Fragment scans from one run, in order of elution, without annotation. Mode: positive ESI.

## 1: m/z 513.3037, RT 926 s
(124.9998; 2.28)
(184.0736; 16.31)
(261.2213; 2.58)
(513.3027; 100.00)

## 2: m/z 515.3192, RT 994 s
(86.0967; 11.40)
(124.9997; 16.48)
(184.0739; 100.00)
(515.3194; 89.89)

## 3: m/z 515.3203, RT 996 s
(86.0965; 8.40)
(104.1074; 4.88)
(125.0002; 11.78)
(184.0735; 90.23)
(515.3192; 100.00)

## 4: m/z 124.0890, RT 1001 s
(83.0601; 5.55)
(122.0971; 16.30)
(124.0875; 100.00)

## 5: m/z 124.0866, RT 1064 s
(122.0966; 31.27)
(124.0869; 100.00)

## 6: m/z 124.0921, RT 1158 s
(79.0542; 12.60)
(83.0606; 17.09)
(122.0966; 100.00)

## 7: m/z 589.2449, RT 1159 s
(403.1920; 11.00)
(417.2062; 13.89)
(427.1917; 17.10)
(431.1849; 28.64)
(441.2078; 16.04)
(442.2162; 24.44)
(443.2185; 21.47)
(445.2007; 27.37)
(446.2079; 9.91)
(447.2188; 11.81)
(459.2177; 12.94)
(460.2266; 9.77)
(485.2331; 14.14)
(533.2549; 16.22)
(589.2440; 100.00)

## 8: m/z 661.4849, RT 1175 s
(109.1009; 10.60)
(629.2371; 5.55)
(661.4857; 100.00)

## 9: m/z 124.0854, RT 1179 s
(83.0601; 4.81)
(106.0648; 3.45)
(122.0966; 28.12)
(124.0871; 100.00)

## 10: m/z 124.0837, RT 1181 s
(83.0600; 5.25)
(106.0653; 4.06)
(122.0966; 32.18)
(124.0872; 100.00)

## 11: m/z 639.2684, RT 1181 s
(391.1917; 23.77)
(405.2069; 46.55)
(406.2128; 25.31)
(420.2298; 45.37)
(421.2366; 28.28)
(433.2022; 23.22)
(449.1974; 15.70)
(450.2044; 20.17)
(465.2282; 100.00)
(466.2305; 29.80)
(479.2413; 18.09)
(480.2484; 14.68)
(503.2444; 20.06)
(565.2429; 74.65)
(566.2462; 28.75)
(580.2675; 59.43)
(581.2703; 29.25)
(607.2535; 36.26)

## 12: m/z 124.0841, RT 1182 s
(83.0605; 5.35)
(106.0644; 3.74)
(122.0965; 34.35)
(124.0871; 100.00)

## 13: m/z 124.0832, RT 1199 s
(83.0600; 4.13)
(122.0964; 30.52)
(124.0869; 100.00)

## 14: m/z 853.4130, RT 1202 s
(329.0288; 5.11)
(853.4137; 100.00)

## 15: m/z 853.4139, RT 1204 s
(226.9510; 2.07)
(270.9865; 2.04)
(329.0275; 4.44)
(575.1883; 3.61)
(605.2351; 2.14)
(853.4135; 100.00)

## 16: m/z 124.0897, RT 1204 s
(83.0603; 9.62)
(106.0653; 3.16)
(122.0966; 37.55)
(124.0871; 100.00)

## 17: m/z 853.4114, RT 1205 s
(198.9646; 1.59)
(228.9739; 2.15)
(270.9854; 1.95)
(286.9814; 1.87)
(288.9960; 1.37)
(329.0269; 4.11)
(575.1890; 4.16)
(605.2347; 1.88)
(853.4120; 100.00)

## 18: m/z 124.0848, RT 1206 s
(83.0603; 4.38)
(106.0648; 3.51)
(122.0966; 41.60)
(124.0871; 100.00)

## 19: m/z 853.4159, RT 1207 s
(270.9864; 2.27)
(286.9805; 1.83)
(329.0274; 4.38)
(575.1886; 3.14)
(576.1926; 1.45)
(605.2357; 2.28)
(853.4132; 100.00)

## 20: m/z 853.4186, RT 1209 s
(329.0276; 5.31)
(575.1903; 3.14)
(605.2354; 2.82)
(853.4136; 100.00)

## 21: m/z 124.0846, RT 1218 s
(79.0544; 2.10)
(83.0604; 6.12)
(122.0963; 25.88)
(124.0870; 100.00)

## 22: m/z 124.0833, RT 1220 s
(82.0653; 3.38)
(83.0608; 5.92)
(106.0654; 4.03)
(122.0966; 34.69)
(124.0871; 100.00)

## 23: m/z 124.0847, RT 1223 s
(83.0605; 6.87)
(106.0647; 3.72)
(122.0965; 35.55)
(124.0871; 100.00)

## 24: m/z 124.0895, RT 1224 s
(83.0605; 5.54)
(122.0965; 40.65)
(124.0870; 100.00)

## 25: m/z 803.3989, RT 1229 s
(803.3979; 100.00)

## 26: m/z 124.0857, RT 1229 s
(83.0600; 5.30)
(106.0660; 3.83)
(122.0965; 32.62)
(124.0870; 100.00)

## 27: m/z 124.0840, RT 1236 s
(77.0385; 3.77)
(83.0601; 4.59)
(107.0722; 3.22)
(122.0964; 36.94)
(124.0868; 100.00)

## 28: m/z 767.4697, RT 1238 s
(90.9765; 2.76)
(226.9518; 9.61)
(362.9266; 2.42)
(489.2455; 5.44)
(519.2923; 3.65)
(767.4706; 100.00)

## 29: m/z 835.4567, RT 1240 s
(226.9516; 13.20)
(362.9284; 8.02)
(430.9135; 5.29)
(767.4703; 100.00)
(768.4729; 40.11)
(769.4738; 11.87)

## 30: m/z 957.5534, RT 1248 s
(957.5522; 100.00)

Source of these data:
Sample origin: Pseudo-nitzschia multistriata
Instrument: Bruker Daltonics maXis series
Run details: medium: artificial sea water; material: cell pellet endo-metabolites
Study: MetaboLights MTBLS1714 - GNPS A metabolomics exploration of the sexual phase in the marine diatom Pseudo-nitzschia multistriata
